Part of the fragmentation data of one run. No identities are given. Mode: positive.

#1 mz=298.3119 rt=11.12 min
FAINT [up to 10%]: [121.0410	182.9172	228.8905	246.8990	281.2410	286.6952]
MODERATE [10 to 50%]: [85.1002	174.8857	233.9042	256.9116	275.9104	294.9490]
INTENSE [over 50%]: [298.3080]

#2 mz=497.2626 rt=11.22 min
MODERATE [10 to 50%]: [91.0398	106.9164	145.0525	163.1581	181.9300	200.1546	209.0280	229.0467	278.0777	336.2707	427.7876	432.7507	446.7293	454.7970	458.7440	469.7431	495.2646]
INTENSE [over 50%]: [497.2650]

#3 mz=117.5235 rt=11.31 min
INTENSE [over 50%]: [107.0190	112.9603]

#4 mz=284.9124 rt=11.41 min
MODERATE [10 to 50%]: [84.0800	116.9717	117.9601	162.0102	198.9741	210.8807	228.8985	238.8640	243.8859	250.9789	261.8883	282.8397]
INTENSE [over 50%]: [214.9880	216.9820	251.9151	256.8976	279.9106	283.2674]

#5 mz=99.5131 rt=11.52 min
FAINT [up to 10%]: [88.0596	88.1211]
MODERATE [10 to 50%]: [88.0945]
INTENSE [over 50%]: [97.0110	98.0069]

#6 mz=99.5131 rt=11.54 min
MODERATE [10 to 50%]: [87.9754	88.0089	98.0082]
INTENSE [over 50%]: [97.0116]

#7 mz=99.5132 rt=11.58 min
MODERATE [10 to 50%]: [79.0008	88.0074	92.9503]
INTENSE [over 50%]: [97.0106]

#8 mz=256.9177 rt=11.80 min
MODERATE [10 to 50%]: [76.9307	115.9641	134.9306	160.0479	185.9700	195.1200	200.1687	207.9991	212.2348	214.1083	216.8914	230.9043	235.8896	243.0645	246.9033	251.9029]
INTENSE [over 50%]: [229.0548	233.9020]

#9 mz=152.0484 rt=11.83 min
FAINT [up to 10%]: [111.0731	134.0766]
MODERATE [10 to 50%]: [129.0339]
INTENSE [over 50%]: [152.0473]

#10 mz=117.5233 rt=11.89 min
MODERATE [10 to 50%]: [76.9317	89.0709	104.9408]
INTENSE [over 50%]: [94.9447]

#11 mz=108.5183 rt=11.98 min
MODERATE [10 to 50%]: [108.5178]
INTENSE [over 50%]: [86.5040	91.7673	95.5083	97.9881]

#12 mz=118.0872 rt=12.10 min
MODERATE [10 to 50%]: [76.9349]
INTENSE [over 50%]: [118.0863]

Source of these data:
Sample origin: Citrus sinensis
Acquired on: maXis 4G
Preparation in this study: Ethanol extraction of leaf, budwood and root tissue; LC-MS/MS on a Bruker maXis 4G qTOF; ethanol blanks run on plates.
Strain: Hamlin scion
Setting: orchard grove
Extract: ethanol
Genotype: rootstock Swingle
Disease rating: 1
Material: Budwood
Health: Survivor
Study: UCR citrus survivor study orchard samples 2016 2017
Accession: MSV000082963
